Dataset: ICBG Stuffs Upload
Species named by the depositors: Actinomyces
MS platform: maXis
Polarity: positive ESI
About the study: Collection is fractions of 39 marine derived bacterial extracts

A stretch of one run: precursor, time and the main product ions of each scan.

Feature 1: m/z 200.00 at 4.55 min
Big peaks (25-100%): 47.81 / 140.96 / 158.97 / 174.97
Mid-size peaks (5-25%): 67.68 / 88.34 / 107.21 / 122.95 / 130.06 / 132.30 / 139.96 / 153.00 / 156.96 / 157.09 / 159.16 / 159.98 / 180.93 / 194.94

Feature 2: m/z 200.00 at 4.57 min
Big peaks (25-100%): 65.61 / 89.98 / 104.94 / 113.99 / 115.81 / 120.95 / 122.95 / 138.96 / 140.96 / 150.95 / 152.30 / 156.97 / 158.97 / 172.89 / 174.97 / 175.97 / 176.98 / 178.98

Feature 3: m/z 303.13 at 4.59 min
Big peaks (25-100%): 49.97 / 84.39 / 120.06 / 173.08 / 176.15 / 188.07 / 189.08 / 196.11 / 228.08 / 229.09 / 243.11 / 244.11 / 257.13 / 258.09 / 272.11 / 273.12 / 285.12 / 303.13

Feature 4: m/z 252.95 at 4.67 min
Big peaks (25-100%): 122.00 / 138.96 / 164.93 / 176.90 / 177.40 / 180.93 / 198.47 / 198.93 / 199.48 / 199.92 / 209.95 / 209.99 / 214.92 / 216.93 / 216.94 / 230.93 / 233.43 / 234.95

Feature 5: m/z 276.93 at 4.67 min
Big peaks (25-100%): 104.54 / 160.03 / 174.90 / 175.11 / 190.95 / 198.93 / 208.96 / 216.09 / 216.91 / 216.94 / 216.97 / 234.95 / 235.94 / 252.96 / 262.92
Mid-size peaks (5-25%): 176.93 / 183.91 / 218.95

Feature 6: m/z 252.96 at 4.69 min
Big peaks (25-100%): 151.07 / 156.94 / 170.01 / 181.91 / 185.94 / 189.49 / 192.90 / 198.92 / 198.92 / 199.93 / 203.92 / 216.94 / 217.93 / 218.94 / 232.92 / 233.94 / 234.95 / 236.95

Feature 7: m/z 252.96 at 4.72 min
Big peaks (25-100%): 180.92 / 194.91 / 198.93 / 198.97 / 200.91 / 200.94 / 216.94 / 217.94 / 234.95 / 236.95
Mid-size peaks (5-25%): 72.65 / 134.96 / 136.02 / 152.45 / 167.08 / 181.92 / 200.73 / 235.95

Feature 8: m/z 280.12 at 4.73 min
Big peaks (25-100%): 121.05 / 123.07 / 148.06 / 196.06
Mid-size peaks (5-25%): 139.02 / 152.95 / 154.04 / 164.01 / 165.02 / 165.41 / 167.06 / 190.84 / 195.08 / 203.92 / 212.92 / 218.08 / 218.94 / 236.88

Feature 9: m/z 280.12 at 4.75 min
Big peaks (25-100%): 121.05 / 123.07 / 148.06 / 196.06
Mid-size peaks (5-25%): 97.99 / 131.00 / 133.07 / 149.06 / 150.07 / 164.01 / 166.08 / 166.10 / 179.04 / 181.04 / 181.08 / 197.06 / 245.08 / 252.41

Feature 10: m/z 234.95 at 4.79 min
Big peaks (25-100%): 72.12 / 80.57 / 99.55 / 100.04 / 118.92 / 132.90 / 138.97 / 144.92 / 155.92 / 173.93 / 180.92 / 191.94 / 192.65 / 198.93 / 208.93 / 215.96 / 227.12 / 234.95

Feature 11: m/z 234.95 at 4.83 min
Big peaks (25-100%): 64.19 / 71.22 / 91.86 / 145.54 / 157.09 / 168.97 / 173.94 / 174.95 / 178.92 / 180.92 / 186.92 / 204.94 / 206.92 / 216.94 / 217.92 / 220.00 / 221.92 / 234.95

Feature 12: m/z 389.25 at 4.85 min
Big peaks (25-100%): 108.91 / 142.02 / 156.82 / 171.04 / 230.92 / 238.87 / 268.87 / 273.84 / 282.87 / 301.97 / 303.93 / 313.19 / 321.89 / 330.39 / 332.01 / 332.86 / 347.05 / 389.26
